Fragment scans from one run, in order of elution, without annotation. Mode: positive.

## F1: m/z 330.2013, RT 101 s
(70.0645, 3.7) (84.0824, 4.1) (86.0936, 5.6) (105.0332, 28.2) (106.0376, 4.1) (110.0687, 4.7) (149.0596, 100.0) (150.0631, 5.5) (171.1114, 4.3) (229.1570, 12.3)

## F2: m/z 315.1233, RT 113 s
(86.0963, 15.5) (97.0668, 5.3) (105.0337, 45.0) (106.0377, 5.0) (110.0685, 5.5) (123.0783, 4.8) (149.0605, 100.0) (150.0643, 5.4)

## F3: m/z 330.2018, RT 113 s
(70.0652, 7.4) (105.0328, 33.3) (129.1058, 4.5) (149.0592, 100.0) (150.0624, 5.9) (229.1535, 12.2)

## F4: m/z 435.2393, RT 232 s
(130.0648, 37.5) (131.0671, 4.3) (138.0910, 6.1) (163.0872, 12.4) (169.0978, 9.3) (180.1010, 3.8) (181.0975, 100.0) (182.1012, 13.0) (310.1314, 28.2) (311.1403, 6.3)

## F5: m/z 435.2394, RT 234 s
(130.0653, 46.8) (138.0905, 5.1) (163.0854, 6.8) (164.0708, 4.3) (169.0977, 7.6) (180.1015, 5.8) (181.0974, 100.0) (182.0990, 11.4) (310.1311, 18.3) (311.1366, 12.9)

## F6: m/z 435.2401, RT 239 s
(130.0650, 53.0) (131.0680, 6.5) (138.0909, 4.3) (163.0861, 12.8) (169.0991, 12.8) (180.1023, 4.7) (181.0979, 100.0) (182.1010, 10.4) (183.1111, 2.5) (308.1960, 5.4)

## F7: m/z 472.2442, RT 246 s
(124.0741, 5.1) (145.1013, 3.6) (147.1169, 3.7) (168.0665, 8.2) (180.1018, 100.0) (181.1055, 10.7) (303.1696, 19.7) (304.1741, 4.5) (345.1451, 11.4) (347.1609, 19.0)

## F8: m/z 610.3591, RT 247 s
(124.0758, 2.5) (169.0972, 3.4) (180.1021, 100.0) (181.1006, 22.4) (182.1022, 2.2) (303.1707, 20.3) (304.1723, 3.5) (305.1866, 5.0) (306.1817, 8.9) (308.1971, 9.1)

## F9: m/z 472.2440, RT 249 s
(124.0776, 3.6) (168.0657, 7.2) (180.1022, 100.0) (181.1047, 12.2) (215.1069, 3.6) (303.1696, 9.7) (304.1730, 3.6) (345.1479, 5.7) (347.1622, 17.5) (348.1619, 5.0)

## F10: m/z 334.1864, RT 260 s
(105.0340, 27.6) (149.0597, 100.0) (150.0642, 10.4) (243.1473, 24.4) (245.1272, 26.2) (257.1652, 41.1) (258.1652, 7.8) (260.1502, 7.9) (301.1567, 8.4) (302.1608, 23.2)

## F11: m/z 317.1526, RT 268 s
(105.0328, 41.7) (149.0597, 100.0) (192.1022, 17.9) (210.0901, 16.1) (212.0973, 17.7) (213.1016, 18.4) (227.1191, 55.4) (229.1350, 16.8) (255.1121, 34.5) (257.1315, 16.3)

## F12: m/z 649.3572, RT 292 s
(234.1126, 90.0) (236.1290, 27.6) (359.1963, 29.7) (399.1921, 40.6) (400.2008, 21.5) (401.2061, 22.5) (524.2766, 100.0) (525.2815, 36.4) (526.2916, 62.5) (649.3608, 23.6)

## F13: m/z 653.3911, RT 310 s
(126.0908, 3.5) (168.1007, 2.5) (176.1074, 2.9) (218.1171, 3.8) (234.1128, 4.6) (236.1284, 100.0) (237.1321, 14.9) (361.2126, 25.4) (362.2153, 5.4) (595.3521, 2.2)

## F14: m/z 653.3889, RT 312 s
(126.0905, 2.2) (176.1059, 3.1) (194.1177, 2.5) (218.1180, 2.5) (234.1125, 7.5) (236.1285, 100.0) (237.1319, 17.8) (359.1947, 2.1) (361.2125, 24.7) (362.2151, 5.5)

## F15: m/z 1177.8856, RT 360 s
(339.2685, 4.9) (357.2791, 100.0) (358.2825, 25.8) (359.2862, 3.2) (375.2896, 18.0) (376.2930, 4.7) (767.5826, 2.4) (785.5927, 12.1) (786.5961, 6.5)

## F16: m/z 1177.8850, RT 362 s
(339.2683, 4.9) (357.2791, 100.0) (358.2825, 25.9) (359.2859, 3.8) (373.2749, 2.5) (375.2901, 17.3) (376.2922, 4.8) (767.5833, 2.0) (785.5933, 9.8) (786.5963, 5.5)

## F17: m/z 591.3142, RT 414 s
(123.0417, 8.3) (180.1015, 48.0) (181.1066, 6.8) (299.1392, 70.7) (300.1431, 15.8) (301.1547, 100.0) (302.1565, 17.7) (303.1702, 20.1) (304.1782, 7.4) (466.2360, 9.6)

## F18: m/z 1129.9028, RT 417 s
(149.1324, 2.7) (163.1482, 2.7) (195.1375, 2.6) (263.2001, 3.1) (323.2731, 4.3) (341.2844, 11.8) (342.2878, 3.2) (359.2950, 100.0) (360.2983, 24.0) (361.3028, 3.9)

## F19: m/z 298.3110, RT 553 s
(60.0428, 6.9) (81.0691, 8.4) (83.0843, 8.0) (85.1008, 11.8) (109.1006, 12.6) (111.0424, 9.4) (112.0526, 6.9) (123.0806, 15.4) (137.0945, 7.3) (298.3127, 100.0)

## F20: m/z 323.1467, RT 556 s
(121.0633, 28.1) (123.0434, 29.1) (133.1000, 28.6) (191.0673, 43.3) (193.0828, 42.0) (256.2643, 57.5) (263.1647, 37.0) (284.2973, 51.2) (321.1652, 45.7) (323.1479, 100.0)

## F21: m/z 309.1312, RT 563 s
(60.0448, 97.6) (113.0579, 37.3) (123.0405, 48.5) (123.0788, 51.2) (137.0564, 58.0) (251.1234, 39.3) (256.2672, 37.3) (307.1504, 64.7) (307.1884, 36.6) (309.1303, 100.0)

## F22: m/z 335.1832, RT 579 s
(95.0861, 75.0) (101.0587, 52.8) (123.0782, 57.4) (165.0927, 57.9) (169.0883, 85.7) (193.0824, 87.0) (275.1647, 77.8) (277.1410, 58.8) (333.1657, 89.4) (335.1788, 100.0)

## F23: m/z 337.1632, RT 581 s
(111.0809, 67.5) (121.0615, 81.6) (121.0999, 62.9) (165.0879, 77.4) (209.0773, 96.5) (221.1150, 64.3) (277.1399, 95.4) (279.1556, 59.4) (335.1793, 100.0) (337.1622, 70.0)

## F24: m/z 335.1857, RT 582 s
(74.0944, 39.3) (97.0648, 85.4) (115.0714, 42.0) (123.0803, 100.0) (135.1180, 62.5) (181.0858, 59.9) (193.0834, 47.6) (277.1415, 43.4) (277.1756, 61.8) (333.2066, 88.4)

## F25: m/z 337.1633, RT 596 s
(95.0860, 46.7) (97.0651, 55.5) (111.0792, 47.7) (121.0639, 47.0) (123.0402, 70.8) (277.1437, 73.3) (335.1414, 44.8) (335.1837, 85.0) (335.2197, 94.3) (337.1617, 100.0)

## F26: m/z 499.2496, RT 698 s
(121.0618, 38.9) (123.0409, 100.0) (137.0553, 52.7) (179.0675, 44.7) (181.0830, 53.5) (193.0823, 32.5) (237.1101, 58.8) (253.1037, 29.6) (255.1211, 41.5) (499.2471, 30.9)

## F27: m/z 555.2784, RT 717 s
(123.0407, 100.0) (137.0566, 31.5) (181.0828, 62.8) (195.0992, 34.8) (197.0787, 33.8) (209.0795, 36.8) (237.1082, 40.4) (253.1051, 23.0) (267.1208, 21.7) (295.1511, 40.6)

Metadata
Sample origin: Homo sapiens
Acquired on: maXis
Preparation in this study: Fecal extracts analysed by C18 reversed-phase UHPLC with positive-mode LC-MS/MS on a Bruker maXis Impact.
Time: baseline
Treatment: baseline before ketone supplementation
Material: feces
Method: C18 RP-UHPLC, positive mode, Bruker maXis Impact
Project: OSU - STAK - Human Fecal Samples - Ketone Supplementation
